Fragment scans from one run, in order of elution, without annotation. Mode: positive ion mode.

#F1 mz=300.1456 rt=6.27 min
| m/e | Relative |
| --- | --- |
| 45.0347 | 11 |
| 78.9840 | 7 |
| 80.0477 | 18 |
| 80.0656 | 12 |
| 87.0637 | 12 |
| 90.9633 | 27 |
| 93.0550 | 89 |
| 93.0857 | 10 |
| 93.9335 | 9 |
| 106.0637 | 100 |
| 106.9569 | 31 |
| 119.0040 | 8 |
| 125.0932 | 21 |
| 204.0768 | 8 |
| 208.0679 | 16 |
| 208.1113 | 11 |
| 281.3208 | 8 |
| 300.1469 | 36 |

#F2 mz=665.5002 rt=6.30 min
| m/e | Relative |
| --- | --- |
| 121.0657 | 23 |
| 130.9815 | 13 |
| 141.9023 | 14 |
| 147.0674 | 13 |
| 210.8832 | 14 |
| 240.1173 | 12 |
| 327.0730 | 18 |
| 346.2297 | 13 |
| 383.1445 | 20 |
| 440.2113 | 14 |
| 496.2693 | 39 |
| 497.2622 | 100 |
| 511.9920 | 13 |
| 522.3347 | 12 |
| 531.3142 | 17 |
| 551.3185 | 17 |
| 553.3500 | 82 |
| 553.4104 | 12 |
| 553.8293 | 14 |
| 607.5632 | 13 |
| 608.3712 | 15 |
| 609.3949 | 29 |

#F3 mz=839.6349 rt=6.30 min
| m/e | Relative |
| --- | --- |
| 56.0428 | 5 |
| 56.8940 | 5 |
| 129.1277 | 4 |
| 154.8719 | 4 |
| 173.0164 | 4 |
| 184.0770 | 100 |
| 184.1334 | 20 |
| 184.1914 | 8 |
| 185.0873 | 10 |
| 366.9224 | 7 |
| 485.8040 | 5 |
| 542.0045 | 7 |
| 552.7227 | 4 |
| 581.4728 | 8 |
| 595.8814 | 6 |
| 610.3967 | 4 |
| 696.7241 | 4 |
| 699.0594 | 4 |
| 787.2401 | 4 |
| 824.0010 | 4 |
| 830.0234 | 10 |
| 839.6350 | 36 |

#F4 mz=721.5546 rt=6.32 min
| m/e | Relative |
| --- | --- |
| 43.0520 | 11 |
| 57.0706 | 16 |
| 59.0602 | 91 |
| 67.0543 | 4 |
| 69.0704 | 7 |
| 85.1020 | 12 |
| 95.0839 | 4 |
| 102.9799 | 5 |
| 109.1037 | 4 |
| 113.1384 | 3 |
| 124.1133 | 3 |
| 124.1374 | 4 |
| 168.1623 | 4 |
| 184.0708 | 9 |
| 253.2467 | 7 |
| 469.4783 | 3 |
| 579.5306 | 76 |
| 579.6411 | 8 |
| 580.5380 | 100 |
| 580.7051 | 4 |
| 589.1533 | 4 |
| 663.4648 | 4 |

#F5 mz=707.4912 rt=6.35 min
| m/e | Relative |
| --- | --- |
| 45.0453 | 100 |
| 51.0391 | 8 |
| 71.0035 | 4 |
| 80.9503 | 15 |
| 165.1605 | 5 |
| 251.7176 | 3 |
| 275.1785 | 3 |
| 462.3577 | 10 |
| 495.2563 | 4 |
| 568.9342 | 5 |
| 607.3922 | 7 |
| 607.4468 | 4 |
| 607.5191 | 4 |
| 623.1063 | 5 |
| 623.8235 | 4 |
| 641.5798 | 3 |
| 656.0522 | 6 |

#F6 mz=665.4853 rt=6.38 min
| m/e | Relative |
| --- | --- |
| 53.9142 | 11 |
| 58.0755 | 15 |
| 59.0470 | 71 |
| 64.8908 | 18 |
| 207.9566 | 11 |
| 227.0305 | 23 |
| 277.2408 | 17 |
| 440.2100 | 10 |
| 496.2652 | 14 |
| 496.3010 | 11 |
| 496.3683 | 10 |
| 497.2867 | 100 |
| 519.0974 | 12 |
| 520.2629 | 11 |
| 552.3146 | 14 |
| 552.3542 | 25 |
| 553.3500 | 55 |
| 553.4112 | 14 |
| 559.3452 | 10 |
| 608.3695 | 18 |
| 608.9717 | 13 |
| 609.4160 | 45 |

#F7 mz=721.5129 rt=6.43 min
| m/e | Relative |
| --- | --- |
| 59.0617 | 100 |
| 84.9709 | 7 |
| 86.8837 | 7 |
| 98.1103 | 31 |
| 189.1677 | 34 |
| 206.2032 | 7 |
| 246.1051 | 8 |
| 271.9770 | 7 |
| 307.0571 | 14 |
| 364.8517 | 8 |
| 365.0726 | 7 |
| 383.2425 | 8 |
| 391.4031 | 8 |
| 427.8054 | 7 |
| 455.4429 | 7 |
| 521.8149 | 7 |
| 542.5884 | 7 |
| 579.5137 | 31 |
| 580.5512 | 10 |
| 593.7278 | 7 |
| 607.3905 | 14 |
| 619.7849 | 7 |

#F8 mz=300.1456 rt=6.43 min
| m/e | Relative |
| --- | --- |
| 45.0345 | 13 |
| 54.0576 | 8 |
| 55.0487 | 5 |
| 57.0713 | 7 |
| 74.8963 | 5 |
| 79.0513 | 21 |
| 79.0695 | 5 |
| 93.0569 | 38 |
| 93.1151 | 6 |
| 105.0739 | 9 |
| 106.0645 | 100 |
| 106.1320 | 5 |
| 108.9730 | 27 |
| 168.0458 | 8 |
| 168.1034 | 5 |
| 180.0279 | 10 |
| 194.0135 | 12 |
| 222.0895 | 16 |
| 236.1472 | 5 |
| 263.3140 | 6 |
| 270.1155 | 5 |
| 300.1471 | 20 |

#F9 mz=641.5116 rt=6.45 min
| m/e | Relative |
| --- | --- |
| 50.0609 | 4 |
| 56.9807 | 4 |
| 61.0840 | 5 |
| 80.9473 | 9 |
| 81.0949 | 4 |
| 87.0818 | 4 |
| 111.1403 | 4 |
| 141.1437 | 4 |
| 156.9517 | 4 |
| 237.1114 | 14 |
| 246.2706 | 7 |
| 248.8354 | 4 |
| 250.9257 | 4 |
| 265.2024 | 4 |
| 357.8908 | 4 |
| 427.9167 | 4 |
| 453.5450 | 4 |
| 499.7682 | 4 |
| 499.8793 | 4 |
| 522.6500 | 4 |
| 619.4560 | 12 |
| 641.5063 | 100 |

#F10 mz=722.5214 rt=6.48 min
| m/e | Relative |
| --- | --- |
| 59.0604 | 100 |
| 60.0528 | 13 |
| 60.0844 | 9 |
| 229.8756 | 6 |
| 294.7426 | 7 |
| 333.0990 | 40 |
| 336.9417 | 6 |
| 369.0150 | 16 |
| 375.7711 | 6 |
| 426.3083 | 6 |
| 444.7560 | 6 |
| 456.3094 | 6 |
| 503.3445 | 6 |
| 549.6877 | 14 |
| 551.3311 | 7 |
| 551.4399 | 6 |
| 579.5555 | 16 |
| 607.3691 | 10 |
| 613.1393 | 6 |
| 668.7341 | 6 |
| 673.2556 | 16 |
| 722.5252 | 9 |

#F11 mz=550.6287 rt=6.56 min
| m/e | Relative |
| --- | --- |
| 87.9362 | 5 |
| 103.9574 | 6 |
| 204.8444 | 8 |
| 216.2210 | 5 |
| 218.0239 | 5 |
| 255.1550 | 8 |
| 262.1679 | 9 |
| 318.0588 | 6 |
| 326.0332 | 5 |
| 328.1160 | 5 |
| 359.2956 | 22 |
| 382.9486 | 5 |
| 408.1001 | 4 |
| 411.3498 | 5 |
| 516.3654 | 5 |
| 531.2859 | 4 |
| 546.2825 | 11 |
| 550.6317 | 100 |

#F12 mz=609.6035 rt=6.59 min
| m/e | Relative |
| --- | --- |
| 44.0471 | 89 |
| 44.0690 | 27 |
| 48.9651 | 29 |
| 78.0807 | 13 |
| 85.1097 | 13 |
| 171.0965 | 14 |
| 183.8403 | 13 |
| 197.9817 | 11 |
| 278.8097 | 16 |
| 281.2961 | 39 |
| 282.2704 | 47 |
| 299.3084 | 39 |
| 309.3423 | 39 |
| 310.3035 | 100 |
| 327.3286 | 38 |
| 330.9284 | 14 |
| 357.1451 | 36 |
| 357.1918 | 19 |
| 369.8064 | 13 |
| 496.6637 | 14 |
| 575.6823 | 12 |
| 600.2178 | 25 |

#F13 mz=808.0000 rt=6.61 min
| m/e | Relative |
| --- | --- |
| 53.9982 | 6 |
| 140.8985 | 6 |
| 184.0677 | 100 |
| 184.1088 | 11 |
| 191.1398 | 6 |
| 215.0403 | 7 |
| 321.2388 | 7 |
| 329.7988 | 7 |
| 396.9341 | 7 |
| 468.9278 | 11 |
| 469.3878 | 7 |
| 521.9932 | 7 |
| 523.7408 | 7 |
| 551.7975 | 9 |
| 583.9435 | 20 |
| 584.7584 | 6 |
| 666.5701 | 13 |
| 681.2248 | 7 |
| 687.4908 | 7 |
| 687.9424 | 7 |
| 710.5659 | 7 |
| 791.4695 | 6 |

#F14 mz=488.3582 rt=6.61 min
| m/e | Relative |
| --- | --- |
| 44.9226 | 10 |
| 45.0399 | 56 |
| 73.0824 | 12 |
| 86.0466 | 16 |
| 89.0566 | 51 |
| 92.0443 | 11 |
| 121.0656 | 100 |
| 121.1214 | 11 |
| 165.0921 | 20 |
| 269.0679 | 28 |
| 269.1293 | 9 |
| 314.0218 | 12 |
| 341.0334 | 10 |
| 346.0161 | 9 |
| 380.9282 | 11 |
| 407.2077 | 15 |
| 413.3507 | 10 |
| 418.7035 | 20 |
| 424.7570 | 11 |
| 425.7976 | 10 |
| 442.3123 | 9 |
| 479.1173 | 11 |

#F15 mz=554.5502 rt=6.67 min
| m/e | Relative |
| --- | --- |
| 66.9267 | 10 |
| 133.0848 | 9 |
| 147.0453 | 7 |
| 229.1804 | 7 |
| 270.2719 | 23 |
| 271.2665 | 7 |
| 273.0959 | 8 |
| 283.2529 | 24 |
| 283.8784 | 8 |
| 284.3122 | 8 |
| 298.3013 | 16 |
| 311.3001 | 41 |
| 314.1621 | 7 |
| 324.2145 | 27 |
| 364.2630 | 9 |
| 444.7190 | 8 |
| 485.3248 | 8 |
| 491.8508 | 7 |
| 509.7940 | 7 |
| 516.2870 | 8 |
| 529.6144 | 8 |
| 554.5533 | 100 |

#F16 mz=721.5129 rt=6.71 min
| m/e | Relative |
| --- | --- |
| 59.0601 | 100 |
| 59.8863 | 5 |
| 97.9398 | 4 |
| 114.0068 | 4 |
| 206.8666 | 28 |
| 224.1907 | 4 |
| 254.8722 | 4 |
| 340.3445 | 4 |
| 345.7594 | 4 |
| 355.4391 | 4 |
| 400.9150 | 4 |
| 434.1586 | 4 |
| 490.1669 | 4 |
| 499.6064 | 6 |
| 563.5643 | 5 |
| 564.9440 | 5 |
| 579.5289 | 13 |
| 600.4622 | 4 |
| 607.4100 | 9 |
| 642.0461 | 4 |
| 648.9056 | 9 |
| 663.4702 | 6 |

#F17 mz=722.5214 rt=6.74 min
| m/e | Relative |
| --- | --- |
| 59.0604 | 100 |
| 62.9112 | 8 |
| 110.0994 | 19 |
| 141.9501 | 7 |
| 220.0983 | 9 |
| 235.7312 | 7 |
| 270.2620 | 18 |
| 302.3454 | 9 |
| 415.1266 | 20 |
| 419.1949 | 9 |
| 426.0111 | 10 |
| 452.8481 | 7 |
| 456.0217 | 12 |
| 567.6685 | 11 |
| 593.9746 | 9 |
| 597.3414 | 10 |
| 607.3793 | 9 |
| 611.6471 | 9 |
| 663.4126 | 8 |
| 663.5095 | 11 |
| 677.2429 | 7 |
| 706.2318 | 9 |

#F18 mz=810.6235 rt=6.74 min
| m/e | Relative |
| --- | --- |
| 57.9732 | 9 |
| 86.0949 | 29 |
| 87.0958 | 15 |
| 112.1174 | 8 |
| 146.1526 | 19 |
| 184.0736 | 83 |
| 184.1129 | 23 |
| 379.6886 | 9 |
| 507.0888 | 9 |
| 546.0256 | 21 |
| 607.3886 | 22 |
| 626.5766 | 26 |
| 626.6257 | 15 |
| 627.5947 | 13 |
| 628.5856 | 13 |
| 706.5214 | 16 |
| 750.5595 | 32 |
| 751.5765 | 100 |
| 751.7754 | 9 |
| 752.3702 | 11 |
| 754.2951 | 10 |
| 794.4296 | 10 |

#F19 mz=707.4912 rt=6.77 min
| m/e | Relative |
| --- | --- |
| 45.0461 | 100 |
| 59.9181 | 6 |
| 141.9776 | 7 |
| 156.1576 | 9 |
| 158.1125 | 6 |
| 216.0102 | 6 |
| 264.2225 | 8 |
| 293.0197 | 7 |
| 300.6895 | 12 |
| 309.2962 | 6 |
| 351.6803 | 6 |
| 354.6596 | 6 |
| 416.4954 | 9 |
| 483.1272 | 7 |
| 513.3583 | 16 |
| 521.2630 | 25 |
| 545.2665 | 13 |
| 551.3216 | 16 |
| 551.6010 | 8 |
| 607.3942 | 24 |
| 607.4784 | 9 |
| 675.0162 | 7 |

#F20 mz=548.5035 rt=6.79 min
| m/e | Relative |
| --- | --- |
| 73.0244 | 6 |
| 79.0512 | 12 |
| 89.0520 | 15 |
| 107.0511 | 36 |
| 107.0911 | 7 |
| 141.1708 | 11 |
| 149.0621 | 100 |
| 149.1778 | 7 |
| 163.1061 | 31 |
| 167.0734 | 18 |
| 210.1927 | 17 |
| 229.1333 | 11 |
| 273.1717 | 6 |
| 305.2510 | 6 |
| 309.2810 | 8 |
| 317.9219 | 6 |
| 353.7083 | 6 |
| 388.0690 | 8 |
| 390.7100 | 6 |
| 437.0966 | 6 |
| 488.1255 | 7 |
| 543.4963 | 7 |

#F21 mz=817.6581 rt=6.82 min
| m/e | Relative |
| --- | --- |
| 74.8858 | 4 |
| 86.1029 | 34 |
| 154.0959 | 17 |
| 184.0739 | 100 |
| 184.1916 | 4 |
| 226.1299 | 4 |
| 265.1536 | 12 |
| 276.7531 | 5 |
| 326.7703 | 4 |
| 333.1557 | 4 |
| 374.7928 | 4 |
| 375.2751 | 4 |
| 376.9811 | 4 |
| 398.2513 | 4 |
| 481.6576 | 4 |
| 486.5912 | 4 |
| 518.9270 | 4 |
| 622.3755 | 5 |
| 796.6523 | 7 |
| 799.6188 | 8 |
| 799.6850 | 4 |
| 817.6528 | 19 |

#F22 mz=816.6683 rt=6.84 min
| m/e | Relative |
| --- | --- |
| 52.9566 | 3 |
| 58.0170 | 8 |
| 77.9186 | 3 |
| 86.1032 | 5 |
| 151.0426 | 4 |
| 184.0771 | 100 |
| 185.0755 | 25 |
| 186.0757 | 12 |
| 187.7884 | 3 |
| 241.0077 | 4 |
| 255.1724 | 5 |
| 262.1677 | 4 |
| 297.9765 | 5 |
| 378.3533 | 10 |
| 380.2234 | 4 |
| 388.6917 | 3 |
| 421.0948 | 4 |
| 528.3544 | 14 |
| 594.9296 | 4 |
| 595.4257 | 4 |
| 654.5207 | 6 |
| 732.7641 | 4 |

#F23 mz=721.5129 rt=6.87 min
| m/e | Relative |
| --- | --- |
| 43.9390 | 7 |
| 59.0602 | 100 |
| 201.0901 | 9 |
| 234.9027 | 7 |
| 252.7730 | 6 |
| 298.7899 | 6 |
| 343.2133 | 11 |
| 386.6971 | 7 |
| 431.5183 | 8 |
| 433.1904 | 7 |
| 455.5398 | 6 |
| 519.0185 | 7 |
| 526.7151 | 7 |
| 575.4802 | 6 |
| 586.9274 | 9 |
| 587.7627 | 6 |
| 601.9680 | 6 |
| 610.1979 | 6 |
| 634.6897 | 8 |
| 638.3322 | 7 |
| 681.4033 | 7 |
| 709.6847 | 6 |

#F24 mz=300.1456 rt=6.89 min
| m/e | Relative |
| --- | --- |
| 41.0045 | 4 |
| 41.0414 | 9 |
| 80.0516 | 6 |
| 93.0621 | 9 |
| 106.0636 | 100 |
| 108.0852 | 6 |
| 118.9964 | 7 |
| 137.0043 | 22 |
| 164.1938 | 5 |
| 174.1137 | 4 |
| 180.0379 | 6 |
| 199.1032 | 5 |
| 205.0674 | 5 |
| 208.0813 | 5 |
| 265.3030 | 11 |
| 275.3214 | 5 |
| 282.1205 | 4 |
| 285.8179 | 5 |
| 300.1441 | 32 |

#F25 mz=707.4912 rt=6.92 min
| m/e | Relative |
| --- | --- |
| 45.0460 | 100 |
| 71.8979 | 7 |
| 95.0889 | 11 |
| 120.8510 | 7 |
| 199.8865 | 8 |
| 210.7662 | 8 |
| 220.0731 | 8 |
| 283.7053 | 8 |
| 293.3054 | 8 |
| 307.0839 | 42 |
| 307.1181 | 24 |
| 307.1689 | 8 |
| 336.1404 | 8 |
| 375.9229 | 8 |
| 408.9485 | 8 |
| 416.2875 | 9 |
| 495.2784 | 31 |
| 535.8334 | 8 |
| 539.0966 | 8 |
| 604.7659 | 12 |
| 663.4180 | 15 |
| 707.4863 | 37 |

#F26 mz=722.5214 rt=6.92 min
| m/e | Relative |
| --- | --- |
| 59.0593 | 100 |
| 60.0560 | 10 |
| 76.9180 | 11 |
| 168.1402 | 8 |
| 168.9904 | 10 |
| 252.3047 | 12 |
| 254.8217 | 24 |
| 254.8630 | 19 |
| 257.9161 | 8 |
| 324.3656 | 8 |
| 339.2850 | 9 |
| 407.8806 | 9 |
| 460.8795 | 10 |
| 482.4324 | 9 |
| 533.1107 | 14 |
| 551.9395 | 8 |
| 607.3926 | 21 |
| 623.8984 | 11 |
| 653.2438 | 10 |
| 663.4587 | 19 |
| 706.8290 | 8 |
| 722.5239 | 8 |

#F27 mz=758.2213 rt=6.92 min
| m/e | Relative |
| --- | --- |
| 131.9692 | 7 |
| 147.0679 | 18 |
| 184.0683 | 31 |
| 207.0320 | 9 |
| 221.0826 | 15 |
| 281.0526 | 100 |
| 281.1118 | 22 |
| 341.0121 | 42 |
| 341.0723 | 8 |
| 355.0624 | 34 |
| 355.1322 | 8 |
| 429.0861 | 22 |
| 503.1010 | 39 |
| 503.2037 | 21 |
| 505.6714 | 21 |
| 505.7159 | 7 |
| 531.5356 | 7 |
| 636.8178 | 8 |
| 646.8260 | 7 |
| 647.1802 | 7 |
| 695.9736 | 11 |
| 758.2253 | 12 |

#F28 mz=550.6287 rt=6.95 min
| m/e | Relative |
| --- | --- |
| 73.0630 | 19 |
| 74.0981 | 25 |
| 85.9117 | 6 |
| 89.0436 | 6 |
| 96.0379 | 7 |
| 104.1074 | 8 |
| 182.0560 | 7 |
| 270.9453 | 6 |
| 321.3105 | 7 |
| 352.9847 | 6 |
| 368.4423 | 6 |
| 431.9112 | 6 |
| 432.4972 | 6 |
| 455.2586 | 6 |
| 525.1082 | 6 |
| 541.8372 | 8 |
| 550.6255 | 100 |

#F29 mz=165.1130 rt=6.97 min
| m/e | Relative |
| --- | --- |
| 42.0343 | 100 |
| 43.0337 | 24 |
| 80.9579 | 20 |
| 144.1692 | 10 |
| 149.1367 | 10 |

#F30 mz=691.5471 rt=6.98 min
| m/e | Relative |
| --- | --- |
| 50.9529 | 14 |
| 70.0557 | 6 |
| 78.0911 | 7 |
| 110.9649 | 6 |
| 118.0759 | 6 |
| 168.9973 | 6 |
| 228.0862 | 6 |
| 231.2272 | 8 |
| 240.0813 | 7 |
| 305.1379 | 7 |
| 326.8159 | 19 |
| 332.3908 | 6 |
| 369.2266 | 6 |
| 418.0224 | 8 |
| 430.7793 | 6 |
| 456.1675 | 7 |
| 510.2622 | 6 |
| 591.9620 | 8 |
| 629.8927 | 6 |
| 639.7043 | 9 |
| 689.8566 | 7 |
| 691.5424 | 100 |

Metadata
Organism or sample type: Rattus norvegicus
Study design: Rats were fed diets differing in starch type (control amylopectin starch, high-amylose resistant starch, whole grain waxy flour, whole grain high-amylose flour). Plasma metabolites, especially indoles and bile salts that gut microbiota may modify, were profiled by mass spectrometry.
Treatment: whole grain waxy flour control
Material: plasma
Group: pooled sample per diet group
Method: lipidomics CSH MS/MS positive
Project: Metabolomics Workbench ST000343 - GNPS - Modification of metabolites by gut microbiota in response to diet
